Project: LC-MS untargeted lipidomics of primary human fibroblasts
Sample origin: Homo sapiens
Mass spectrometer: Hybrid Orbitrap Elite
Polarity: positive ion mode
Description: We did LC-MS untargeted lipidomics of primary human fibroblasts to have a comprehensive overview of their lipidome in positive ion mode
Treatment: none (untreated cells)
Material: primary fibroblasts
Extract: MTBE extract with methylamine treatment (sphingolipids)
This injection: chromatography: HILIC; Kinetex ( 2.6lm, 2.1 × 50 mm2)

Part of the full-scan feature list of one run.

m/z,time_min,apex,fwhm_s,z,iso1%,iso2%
325.144,0.06,3.5e3,5,-,-,-
542.441,0.07,6.7e3,4,-,-,-
234.149,0.07,6.0e3,5,-,-,-
379.245,0.07,4.0e3,7,-,-,-
244.206,0.09,7.9e3,11,-,-,-
686.201,0.09,7.0e3,7,-,-,-
880.832,0.09,5.3e3,4,-,-,-
496.421,0.10,6.1e3,7,-,-,-
811.758,0.10,5.3e3,8,-,-,-
493.408,0.10,5.3e3,7,-,-,-
558.364,0.10,5.1e3,9,-,-,-
343.248,0.10,4.8e3,8,-,-,-
261.149,0.10,4.8e3,13,-,-,-
237.233,0.10,4.4e3,6,-,-,-
610.624,0.11,6.2e3,11,-,-,-
259.190,0.11,4.9e3,7,-,-,-
299.258,0.13,9.5e3,10,-,-,-
904.833,0.13,5.3e3,16,-,-,-
981.279,0.13,4.1e3,7,-,-,-
438.379,0.14,7.6e3,20,-,-,-
444.295,0.14,6.4e3,7,-,-,-
451.814,0.14,4.2e3,7,-,-,-
513.834,0.14,4.1e3,8,-,-,-
429.340,0.16,7.1e3,21,-,-,-
644.495,0.16,6.6e3,7,-,-,-
279.232,0.16,5.8e3,7,-,-,-
253.216,0.16,4.7e3,12,-,-,-
470.811,0.16,4.6e3,11,-,-,-
219.174,0.16,4.5e3,9,-,-,-
310.223,0.17,5.8e3,7,-,-,-
445.408,0.17,5.3e3,11,-,-,-
353.269,0.17,4.9e3,9,-,-,-
526.446,0.17,4.9e3,6,-,-,-
696.468,0.17,3.6e3,6,-,-,-
337.146,0.18,2.3e4,5,-,-,-
345.134,0.18,2.3e4,3,-,-,-
231.067,0.18,1.9e4,8,-,-,-
463.316,0.18,1.6e4,8,-,-,-
311.129,0.18,1.6e4,8,-,-,-
273.167,0.18,1.2e4,16,-,-,-
339.160,0.18,9.4e3,7,-,-,-
373.220,0.18,8.9e3,12,-,-,-
313.127,0.18,8.1e3,14,-,-,-
521.772,0.18,7.3e3,16,-,-,-
388.394,0.18,6.4e3,9,-,-,-
293.196,0.18,6.2e3,7,-,-,-
324.238,0.18,6.1e3,6,-,-,-
301.008,0.18,5.9e3,8,-,-,-
512.358,0.18,5.2e3,6,-,-,-
678.254,0.18,4.8e3,8,-,-,-
476.322,0.18,4.4e3,14,-,-,-
432.332,0.20,6.5e3,7,-,-,-
980.279,0.20,6.1e3,18,-,-,-
472.399,0.20,6.0e3,5,-,-,-
309.242,0.20,5.4e3,15,-,-,-
339.253,0.20,4.8e3,9,-,-,-
267.196,0.20,4.6e3,4,-,-,-
403.325,0.20,4.3e3,6,-,-,-
478.372,0.20,4.2e3,8,-,-,-
656.582,0.20,4.2e3,8,-,-,-
217.162,0.21,8.0e3,6,-,-,-
346.032,0.21,6.3e3,3,-,-,-
852.802,0.21,6.3e3,22,-,-,-
626.463,0.21,6.3e3,18,-,-,-
301.141,0.21,5.8e3,22,-,-,-
354.285,0.21,5.5e3,8,-,-,-
780.708,0.21,4.8e3,12,-,-,-
499.382,0.21,4.4e3,5,-,-,-
288.253,0.21,4.4e3,17,-,-,-
408.245,0.22,2.5e4,6,-,-,-
400.342,0.22,1.1e4,11,-,-,-
328.285,0.22,1.1e4,8,-,-,-
341.269,0.22,6.2e3,33,-,-,-
500.467,0.22,5.9e3,6,-,-,-
514.337,0.22,5.9e3,14,-,-,-
570.457,0.22,5.4e3,13,-,-,-
488.395,0.22,4.4e3,5,-,-,-
723.530,0.24,7.5e3,19,-,-,-
308.280,0.24,6.9e3,10,-,-,-
451.789,0.24,6.3e3,8,-,-,-
288.217,0.24,5.2e3,8,-,-,-
723.514,0.24,4.6e3,12,-,-,-
479.392,0.25,8.2e3,16,-,-,-
640.442,0.25,7.6e3,7,-,-,-
383.400,0.25,4.7e3,7,-,-,-
795.727,0.25,4.3e3,7,-,-,-
838.786,0.27,5.7e3,9,-,-,-
474.379,0.27,5.5e3,9,-,-,-
484.384,0.27,5.5e3,8,-,-,-
849.774,0.27,5.2e3,7,-,-,-
610.431,0.27,4.7e3,9,-,-,-
496.816,0.27,3.9e3,12,-,-,-
323.258,0.28,7.4e3,15,-,-,-
586.395,0.28,5.0e3,6,-,-,-
405.301,0.28,4.6e3,7,-,-,-
301.220,0.28,4.2e3,7,-,-,-
437.345,0.29,1.1e4,37,-,-,-
389.346,0.29,8.0e3,6,-,-,-
429.405,0.29,6.7e3,15,-,-,-
470.420,0.29,6.3e3,7,-,-,-
402.358,0.29,6.1e3,18,-,-,-
902.818,0.29,5.9e3,7,-,-,-
584.379,0.29,5.4e3,6,-,-,-
385.061,0.29,5.0e3,12,-,-,-
281.211,0.29,4.8e3,12,-,-,-
411.310,0.29,4.7e3,13,-,-,-
644.437,0.29,4.2e3,7,-,-,-
290.269,0.31,6.4e3,12,-,-,-
878.818,0.31,5.8e3,12,-,-,-
495.813,0.31,5.0e3,12,-,-,-
277.143,0.32,7.5e3,22,-,-,-
443.356,0.32,6.1e3,21,-,-,-
598.395,0.32,6.0e3,11,-,-,-
372.274,0.32,5.2e3,5,-,-,-
487.346,0.32,4.5e3,7,-,-,-
352.306,0.33,6.8e3,32,-,-,-
346.259,0.33,5.5e3,8,-,-,-
408.245,0.35,1.9e4,4,-,-,-
368.264,0.35,1.0e4,7,-,-,-
490.337,0.35,6.6e3,9,-,-,-
281.248,0.35,4.7e3,7,-,-,-
344.316,0.35,4.2e3,11,-,-,-
283.098,0.36,1.0e4,26,-,-,-
570.436,0.36,7.5e3,12,-,-,-
498.415,0.36,7.1e3,9,-,-,-
792.606,0.36,6.7e3,12,-,-,-
322.259,0.36,6.2e3,16,-,-,-
332.331,0.36,4.2e3,7,-,-,-
373.322,0.36,3.9e3,7,-,-,-
678.255,0.38,6.8e3,12,-,-,-
427.305,0.38,5.8e3,8,-,-,-
493.408,0.38,4.9e3,10,-,-,-
235.169,0.38,4.8e3,23,-,-,-
498.342,0.38,4.3e3,6,-,-,-
568.421,0.39,7.9e3,21,-,-,-
455.348,0.39,7.4e3,6,-,-,-
640.615,0.39,6.7e3,4,-,-,-
363.253,0.39,6.6e3,9,-,-,-
821.742,0.39,6.4e3,19,-,-,-
291.232,0.39,6.3e3,5,-,-,-
874.786,0.39,5.6e3,8,-,-,-
457.372,0.39,5.1e3,11,-,-,-
283.190,0.39,4.2e3,10,-,-,-
838.785,0.39,3.7e3,5,-,-,-
363.293,0.40,1.1e4,21,-,-,-
428.373,0.40,7.9e3,12,-,-,-
350.326,0.40,7.7e3,32,-,-,-
379.284,0.40,5.4e3,13,-,-,-
668.473,0.40,3.6e3,9,-,-,-
526.373,0.42,7.5e3,19,-,-,-
512.358,0.42,7.5e3,14,-,-,-
610.624,0.42,7.2e3,23,-,-,-
626.426,0.42,4.6e3,8,-,-,-
656.583,0.43,7.9e3,7,-,-,-
343.248,0.43,5.1e3,10,-,-,-
415.325,0.43,5.0e3,12,-,-,-
592.457,0.43,4.8e3,5,-,-,-
446.311,0.44,6.5e3,5,-,-,-
644.495,0.44,5.8e3,15,-,-,-
596.416,0.44,5.2e3,12,-,-,-
451.814,0.44,5.1e3,6,-,-,-
393.291,0.46,1.1e4,21,-,-,-
205.086,0.46,1.1e4,31,-,-,-
394.353,0.46,6.0e3,26,-,-,-
442.400,0.46,5.1e3,12,-,-,-
277.216,0.46,4.9e3,9,-,-,-
823.759,0.46,4.9e3,8,-,-,-
846.755,0.46,4.8e3,7,-,-,-
270.279,0.46,4.1e3,7,-,-,-
367.248,0.46,3.9e3,4,-,-,-
531.408,0.46,3.5e3,7,-,-,-
570.436,0.47,9.5e3,15,-,-,-
388.394,0.47,8.0e3,12,-,-,-
570.712,0.47,6.6e3,12,-,-,-
521.772,0.47,6.1e3,6,-,-,-
403.325,0.47,6.1e3,12,-,-,-
459.351,0.47,4.7e3,5,-,-,-
267.196,0.47,4.6e3,3,-,-,-
598.395,0.47,4.4e3,10,-,-,-
247.097,0.47,3.8e3,12,-,-,-
369.125,0.48,8.2e3,13,-,-,-
354.249,0.48,6.2e3,9,-,-,-
293.196,0.48,5.3e3,5,-,-,-
600.447,0.48,5.1e3,12,-,-,-
505.854,0.48,4.0e3,7,-,-,-
300.202,0.48,3.8e3,5,-,-,-
201.142,0.50,2.2e4,5,-,-,-
384.296,0.50,6.5e3,21,-,-,-
248.237,0.50,6.5e3,11,-,-,-
237.170,0.50,6.3e3,12,-,-,-
339.253,0.50,6.0e3,14,-,-,-
385.306,0.50,5.2e3,5,-,-,-
540.447,0.50,5.2e3,10,-,-,-
354.285,0.50,4.6e3,7,-,-,-
352.248,0.51,1.6e4,32,-,-,-
520.436,0.51,1.3e4,6,-,-,-
331.209,0.51,1.2e4,16,-,-,-
408.245,0.51,1.2e4,12,-,-,-
373.220,0.51,8.1e3,8,-,-,-
233.065,0.51,7.0e3,16,-,-,-
